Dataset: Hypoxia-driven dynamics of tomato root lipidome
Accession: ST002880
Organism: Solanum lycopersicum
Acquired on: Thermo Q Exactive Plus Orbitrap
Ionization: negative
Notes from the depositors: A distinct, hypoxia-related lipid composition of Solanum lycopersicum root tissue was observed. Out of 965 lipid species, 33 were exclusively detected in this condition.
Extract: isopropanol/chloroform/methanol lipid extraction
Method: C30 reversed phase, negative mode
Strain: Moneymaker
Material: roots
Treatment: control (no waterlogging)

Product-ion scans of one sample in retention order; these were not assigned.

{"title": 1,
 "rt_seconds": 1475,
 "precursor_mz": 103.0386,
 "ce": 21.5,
 "data": [[57.0331, 28], [59.0486, 6], [68.9998, 100], [92.9444, 3], [100.9247, 4], [103.0386, 11]]}

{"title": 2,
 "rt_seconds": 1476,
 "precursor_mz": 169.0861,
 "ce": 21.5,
 "data": [[70.8951, 6], [70.9089, 18], [70.9134, 29], [71.0486, 10], [117.9137, 6], [125.0959, 100], [169.0857, 50]]}

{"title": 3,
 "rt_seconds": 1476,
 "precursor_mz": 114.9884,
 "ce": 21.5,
 "data": [[59.0123, 5], [68.9942, 61], [71.0487, 5], [97.9296, 16], [99.9243, 100]]}

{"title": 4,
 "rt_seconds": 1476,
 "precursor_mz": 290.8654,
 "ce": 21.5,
 "data": [[164.8880, 10], [228.8200, 4], [258.8753, 100]]}

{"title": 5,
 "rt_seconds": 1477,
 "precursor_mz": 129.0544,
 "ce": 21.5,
 "data": [[70.9751, 41], [85.0278, 100], [93.0117, 34]]}

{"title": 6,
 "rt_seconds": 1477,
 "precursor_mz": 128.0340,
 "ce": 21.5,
 "data": [[64.9029, 20], [71.2213, 65], [71.2253, 51], [75.3300, 21], [128.0338, 100]]}

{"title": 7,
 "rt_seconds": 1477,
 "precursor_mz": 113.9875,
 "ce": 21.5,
 "data": [[57.0330, 4], [59.0487, 4], [68.9942, 100], [69.9976, 100], [70.9150, 4], [70.9192, 8], [74.0925, 2], [97.9298, 7], [113.9874, 18]]}

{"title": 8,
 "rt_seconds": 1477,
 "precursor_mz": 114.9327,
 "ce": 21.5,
 "data": [[68.9942, 44], [69.9977, 3], [97.9300, 14], [99.9244, 48], [114.9327, 100]]}

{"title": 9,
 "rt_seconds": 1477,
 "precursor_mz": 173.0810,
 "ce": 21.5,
 "data": [[82.0221, 5], [99.9241, 7], [111.0802, 59], [129.8777, 16], [173.0809, 100]]}

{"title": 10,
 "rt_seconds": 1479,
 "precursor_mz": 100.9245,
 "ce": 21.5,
 "data": [[63.9424, 2], [71.9798, 2], [89.0233, 3], [100.9245, 100]]}

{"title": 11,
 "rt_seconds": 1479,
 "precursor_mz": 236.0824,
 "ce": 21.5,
 "data": [[70.9925, 13], [71.0757, 77], [87.9235, 19], [91.9296, 25], [174.0083, 18], [176.0240, 55], [178.0392, 100], [203.9405, 26], [204.9393, 25], [236.0817, 36]]}

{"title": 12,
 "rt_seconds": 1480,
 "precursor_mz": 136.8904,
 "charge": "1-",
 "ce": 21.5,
 "data": [[93.0329, 7], [93.0447, 4], [136.8904, 100]]}

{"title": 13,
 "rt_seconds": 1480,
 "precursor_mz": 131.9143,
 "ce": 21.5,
 "data": [[71.2233, 10], [71.2269, 5], [85.4370, 2], [99.9242, 11], [100.9320, 4], [115.9193, 100]]}

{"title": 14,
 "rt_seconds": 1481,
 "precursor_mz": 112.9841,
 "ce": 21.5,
 "data": [[68.9942, 100], [112.9841, 10]]}

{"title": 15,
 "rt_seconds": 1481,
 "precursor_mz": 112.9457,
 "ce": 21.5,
 "data": [[68.9942, 100]]}

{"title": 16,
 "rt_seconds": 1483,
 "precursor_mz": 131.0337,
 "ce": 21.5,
 "data": [[85.0639, 15], [87.0435, 49], [99.9242, 59], [113.9249, 100], [131.0332, 27]]}

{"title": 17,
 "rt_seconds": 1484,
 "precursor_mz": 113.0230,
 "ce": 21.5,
 "data": [[68.9942, 100]]}

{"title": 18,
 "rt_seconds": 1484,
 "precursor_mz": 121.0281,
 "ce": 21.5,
 "data": [[71.0112, 20], [100.9115, 3], [121.0281, 100]]}

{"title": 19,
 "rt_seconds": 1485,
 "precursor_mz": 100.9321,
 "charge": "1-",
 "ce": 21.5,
 "data": [[83.9293, 1], [100.9321, 100]]}

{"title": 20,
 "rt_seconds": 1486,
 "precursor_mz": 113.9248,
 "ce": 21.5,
 "data": [[57.0330, 3], [59.0487, 3], [68.9942, 100], [69.9975, 78], [97.9297, 7], [113.9248, 49]]}

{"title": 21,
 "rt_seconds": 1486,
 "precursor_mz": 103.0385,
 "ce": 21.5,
 "data": [[57.0331, 100], [59.0484, 14], [66.0238, 11], [103.0385, 28]]}

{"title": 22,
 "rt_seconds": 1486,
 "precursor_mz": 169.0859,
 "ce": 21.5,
 "data": [[71.0488, 5], [76.0712, 5], [125.0593, 9], [125.0958, 100], [169.0862, 28]]}

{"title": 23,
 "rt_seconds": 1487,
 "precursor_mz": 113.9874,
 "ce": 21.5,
 "data": [[59.0485, 3], [68.9942, 100], [69.9975, 78], [97.9296, 9], [113.9875, 18]]}

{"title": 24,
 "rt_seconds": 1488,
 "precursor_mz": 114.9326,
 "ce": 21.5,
 "data": [[68.9941, 36], [97.9297, 10], [99.9241, 53], [114.9326, 100]]}

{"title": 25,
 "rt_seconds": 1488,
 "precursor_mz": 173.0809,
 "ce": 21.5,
 "data": [[59.0121, 7], [111.0800, 53], [115.9189, 6], [129.8776, 15], [173.0809, 100]]}

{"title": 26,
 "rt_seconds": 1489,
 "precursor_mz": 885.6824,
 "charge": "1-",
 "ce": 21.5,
 "data": [[482.8228, 92], [613.0554, 90], [657.6434, 100], [717.8989, 91]]}

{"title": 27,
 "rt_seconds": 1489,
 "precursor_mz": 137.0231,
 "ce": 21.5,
 "data": [[93.0330, 100], [93.0443, 51], [137.0229, 99]]}

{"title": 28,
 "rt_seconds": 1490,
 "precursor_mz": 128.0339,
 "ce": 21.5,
 "data": [[54.9411, 19], [67.3206, 20], [71.2196, 36], [71.2216, 38], [71.2254, 62], [74.4645, 23], [76.4439, 20], [90.9588, 20], [128.0339, 100]]}

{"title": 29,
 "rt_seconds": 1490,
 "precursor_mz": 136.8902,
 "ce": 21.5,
 "data": [[93.0330, 19], [93.0443, 12], [136.8903, 100]]}

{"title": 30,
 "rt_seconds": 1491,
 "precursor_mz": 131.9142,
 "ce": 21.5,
 "data": [[57.0823, 2], [99.9242, 11], [100.9320, 4], [115.9192, 100]]}

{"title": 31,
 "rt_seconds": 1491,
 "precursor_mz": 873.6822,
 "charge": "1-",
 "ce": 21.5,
 "data": [[71.2214, 36], [71.2250, 100], [87.6574, 24], [98.8002, 27], [136.4272, 28], [225.0858, 28], [339.7687, 27], [409.0915, 31]]}

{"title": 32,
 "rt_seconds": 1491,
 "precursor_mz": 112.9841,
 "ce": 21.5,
 "data": [[68.9942, 100], [112.9841, 10]]}

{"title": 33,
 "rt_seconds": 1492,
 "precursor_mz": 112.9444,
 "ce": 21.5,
 "data": [[68.9942, 100]]}

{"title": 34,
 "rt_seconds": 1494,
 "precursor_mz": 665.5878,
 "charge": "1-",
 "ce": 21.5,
 "data": [[73.9561, 5], [141.1244, 1], [172.9321, 1], [247.9506, 1], [621.5994, 6], [665.5873, 100]]}

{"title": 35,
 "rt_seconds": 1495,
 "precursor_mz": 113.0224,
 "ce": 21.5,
 "data": [[68.9942, 100]]}

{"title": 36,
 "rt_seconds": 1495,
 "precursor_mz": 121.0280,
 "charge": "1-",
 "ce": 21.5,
 "data": [[92.8832, 3], [105.0133, 3], [121.0280, 100]]}

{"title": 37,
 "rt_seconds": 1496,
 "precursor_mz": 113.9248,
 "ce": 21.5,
 "data": [[59.0486, 3], [68.9942, 100], [69.9975, 91], [97.9297, 7], [113.9248, 53]]}

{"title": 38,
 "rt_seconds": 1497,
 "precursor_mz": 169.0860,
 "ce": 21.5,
 "data": [[71.0113, 24], [71.0486, 11], [83.0484, 6], [125.0598, 7], [125.0958, 100], [169.0862, 44]]}

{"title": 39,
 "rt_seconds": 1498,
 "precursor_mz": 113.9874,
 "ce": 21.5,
 "data": [[59.0487, 5], [68.9942, 100], [69.9975, 82], [70.9153, 4], [70.9196, 6], [97.9297, 6], [113.9875, 17]]}

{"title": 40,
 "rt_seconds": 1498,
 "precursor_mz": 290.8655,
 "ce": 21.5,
 "data": [[121.0279, 4], [134.8527, 3], [137.9858, 3], [164.8880, 13], [165.9655, 3], [258.8754, 100], [283.2022, 4]]}

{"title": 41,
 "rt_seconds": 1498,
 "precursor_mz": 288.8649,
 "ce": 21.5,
 "data": [[61.8913, 5], [162.8866, 6], [245.0840, 5], [256.8746, 100]]}

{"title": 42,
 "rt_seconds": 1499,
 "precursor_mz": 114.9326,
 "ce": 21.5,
 "data": [[68.9942, 50], [97.9298, 11], [99.9242, 58], [114.9326, 100]]}

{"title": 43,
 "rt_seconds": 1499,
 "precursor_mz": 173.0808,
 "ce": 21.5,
 "data": [[58.9954, 5], [59.0122, 8], [99.9242, 6], [111.0801, 50], [115.9193, 6], [129.0906, 9], [129.8779, 10], [168.8830, 5], [173.0808, 100]]}

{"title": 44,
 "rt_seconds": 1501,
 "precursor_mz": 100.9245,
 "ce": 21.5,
 "data": [[99.9242, 30], [100.9245, 45], [100.9321, 100], [100.9442, 16]]}

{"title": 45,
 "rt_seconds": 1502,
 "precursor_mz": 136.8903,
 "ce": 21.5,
 "data": [[71.0733, 7], [71.0776, 13], [93.0330, 13], [93.0442, 6], [136.8904, 100]]}

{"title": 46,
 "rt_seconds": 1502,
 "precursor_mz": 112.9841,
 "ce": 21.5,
 "data": [[68.9942, 100], [112.9841, 10]]}

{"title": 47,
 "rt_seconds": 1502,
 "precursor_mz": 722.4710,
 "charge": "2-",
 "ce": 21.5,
 "data": [[152.9947, 6], [219.4448, 2], [277.2168, 24], [278.2201, 3], [279.2327, 100], [279.2639, 3], [280.2364, 9], [413.2094, 15], [414.2106, 2], [415.2249, 29], [416.2288, 3], [460.2418, 3], [591.3547, 9], [591.8582, 3], [722.4694, 10], [751.4847, 2], [1165.7053, 12], [1166.7009, 5]]}

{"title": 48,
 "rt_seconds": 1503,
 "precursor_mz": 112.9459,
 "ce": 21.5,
 "data": [[68.9942, 100]]}

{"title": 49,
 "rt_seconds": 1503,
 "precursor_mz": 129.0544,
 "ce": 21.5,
 "data": [[56.9991, 30], [65.7704, 32], [71.2227, 65], [71.2269, 100], [79.6469, 33], [80.6460, 32], [85.0279, 72], [86.3965, 33], [95.2190, 35]]}

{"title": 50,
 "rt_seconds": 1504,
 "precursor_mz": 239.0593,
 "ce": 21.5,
 "data": [[195.1384, 17], [223.0278, 100]]}

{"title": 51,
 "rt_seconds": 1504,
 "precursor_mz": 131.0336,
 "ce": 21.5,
 "data": [[55.9661, 18], [85.0642, 38], [87.0435, 100], [99.9241, 46], [113.9247, 65], [131.0338, 49]]}

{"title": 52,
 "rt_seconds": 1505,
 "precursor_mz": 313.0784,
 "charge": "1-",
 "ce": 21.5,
 "data": [[52.0569, 3], [68.9898, 100], [74.9890, 4], [75.0071, 6], [91.0205, 92], [93.9167, 3], [95.8813, 3], [297.0479, 5]]}

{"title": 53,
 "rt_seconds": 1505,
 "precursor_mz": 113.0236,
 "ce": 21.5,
 "data": [[68.9942, 100]]}

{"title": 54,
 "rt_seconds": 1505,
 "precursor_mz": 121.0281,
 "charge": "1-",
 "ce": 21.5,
 "data": [[56.0580, 3], [62.9717, 3], [70.9751, 10], [70.9793, 9], [121.0281, 100]]}

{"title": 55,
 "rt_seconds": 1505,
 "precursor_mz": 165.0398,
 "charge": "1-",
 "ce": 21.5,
 "data": [[64.0324, 7], [111.1255, 7], [121.0280, 28], [149.0083, 100], [165.0403, 78]]}

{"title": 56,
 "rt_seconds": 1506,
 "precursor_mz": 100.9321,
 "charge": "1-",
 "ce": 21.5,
 "data": [[56.9483, 2], [100.9321, 100]]}

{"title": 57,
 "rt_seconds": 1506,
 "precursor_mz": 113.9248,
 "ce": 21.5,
 "data": [[57.0330, 4], [59.0486, 6], [61.0450, 3], [68.9942, 100], [69.9975, 80], [70.9363, 12], [97.9296, 3], [113.9249, 36]]}

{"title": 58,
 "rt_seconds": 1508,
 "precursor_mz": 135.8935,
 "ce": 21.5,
 "data": [[59.8547, 8], [65.3486, 7], [70.8481, 34], [73.9162, 7], [92.1314, 7], [92.6997, 8], [135.8934, 100]]}

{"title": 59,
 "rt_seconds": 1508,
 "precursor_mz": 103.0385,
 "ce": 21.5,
 "data": [[57.0330, 100], [59.0488, 23], [70.9147, 61], [103.0381, 22]]}

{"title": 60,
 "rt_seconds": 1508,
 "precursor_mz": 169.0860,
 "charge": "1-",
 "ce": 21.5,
 "data": [[53.0066, 5], [71.0486, 8], [125.0592, 8], [125.0958, 100], [150.0964, 5], [169.0859, 40]]}

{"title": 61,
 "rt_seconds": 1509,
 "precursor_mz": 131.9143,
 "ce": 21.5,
 "data": [[85.0647, 4], [88.1039, 4], [99.9242, 13], [100.9319, 6], [112.8572, 4], [115.9193, 100]]}

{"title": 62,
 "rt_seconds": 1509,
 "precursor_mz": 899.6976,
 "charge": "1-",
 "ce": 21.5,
 "data": [[121.0157, 72], [337.1108, 89], [366.1203, 85], [837.8278, 100]]}

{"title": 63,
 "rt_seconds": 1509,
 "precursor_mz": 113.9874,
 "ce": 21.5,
 "data": [[59.0488, 4], [68.9299, 3], [68.9942, 100], [69.9611, 38], [69.9975, 79], [83.9332, 3], [97.9298, 6], [113.9875, 16]]}
